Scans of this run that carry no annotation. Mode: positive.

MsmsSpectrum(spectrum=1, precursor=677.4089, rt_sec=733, msms=[(677.4099,100),(149.0995,14),(632.3959,14),(242.2821,14),(390.9817,14),(151.1086,13),(245.1507,13),(437.3732,13),(239.2267,13),(511.0176,12)])

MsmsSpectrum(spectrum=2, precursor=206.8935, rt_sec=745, msms=[(150.0673,100),(124.0856,17),(147.0796,11),(149.0703,11),(148.0880,10),(166.1062,10),(194.0693,10),(148.1156,9),(109.0350,8),(135.1065,8)])

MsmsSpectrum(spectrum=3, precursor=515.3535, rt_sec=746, msms=[(515.3580,100),(512.4961,26),(256.2633,20),(275.1580,17),(283.2641,17),(228.2535,16),(258.2692,13),(412.2810,13),(176.0990,13),(226.9519,13)])

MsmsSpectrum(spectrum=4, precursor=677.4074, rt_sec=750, msms=[(677.4105,100),(255.2309,26),(408.2150,20),(580.4009,19),(358.9299,19),(501.2292,19),(631.2996,19),(109.1078,18),(419.2937,17),(458.7304,17)])

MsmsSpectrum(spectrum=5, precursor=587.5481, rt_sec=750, msms=[(587.5457,100),(216.9227,34),(358.1508,20),(274.9374,18),(98.0694,18),(231.9898,18),(311.3010,17),(585.4461,16),(438.3097,16),(463.0021,16)])

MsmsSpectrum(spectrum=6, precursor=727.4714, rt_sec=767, msms=[(685.4326,100),(686.4377,49),(455.3296,10),(226.9559,10),(133.0899,10),(685.5060,9),(249.1756,9),(532.9975,8),(688.4424,8),(399.9705,8)])

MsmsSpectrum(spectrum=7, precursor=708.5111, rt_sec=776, msms=[(607.3864,100),(551.3287,100),(663.4534,94),(495.2638,83),(608.3906,65),(664.4589,43),(552.3317,27),(496.2707,22),(665.4512,22),(553.3405,20)])

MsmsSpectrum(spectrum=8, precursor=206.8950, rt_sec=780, msms=[(150.0676,100),(191.1207,11),(124.0889,11),(166.0991,10),(189.1144,10),(80.9508,9),(125.0916,9),(149.0852,9),(83.0622,7),(205.1536,7)])

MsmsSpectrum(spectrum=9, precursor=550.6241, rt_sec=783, msms=[(550.6219,100),(494.5630,15),(345.9354,13),(474.3010,12),(175.9563,11),(128.9602,11),(256.2792,11),(241.1425,11),(269.2020,10),(327.2122,10)])

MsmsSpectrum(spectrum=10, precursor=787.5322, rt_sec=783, msms=[(124.0875,100),(184.0758,34),(319.2058,21),(85.0997,20),(551.3240,20),(200.1190,17),(316.8697,17),(664.4474,17),(146.9832,17),(603.5161,15)])

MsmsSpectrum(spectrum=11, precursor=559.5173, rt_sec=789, msms=[(559.5172,100),(158.9668,13),(185.8890,10),(320.9407,10),(162.0518,9),(155.0291,8),(176.0941,8),(184.8849,8),(284.8157,8),(90.9762,8)])

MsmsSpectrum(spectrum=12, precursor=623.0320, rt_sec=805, msms=[(623.0367,100),(415.9740,86),(540.0088,83),(331.9522,68),(477.9839,60),(395.7678,52),(105.9846,38),(558.0150,38),(491.2121,37),(111.9939,35)])

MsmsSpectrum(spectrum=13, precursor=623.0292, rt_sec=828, msms=[(623.0332,100),(477.9902,70),(540.0049,64),(331.9543,36),(558.0167,29),(415.9604,20),(413.9707,19),(603.3601,19),(374.3702,18),(363.2350,16)])

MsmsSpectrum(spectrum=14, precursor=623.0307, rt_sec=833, msms=[(623.0298,100),(540.0048,73),(558.0198,41),(477.9867,38),(475.9952,27),(393.9715,25),(413.9631,22),(455.9935,21),(269.9432,18),(105.9928,16)])

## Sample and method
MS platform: maXis
Sample: run type: blank
Data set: CF Strains ASM Media
Tags: Cystic Fibrosis, isolates, pathogen
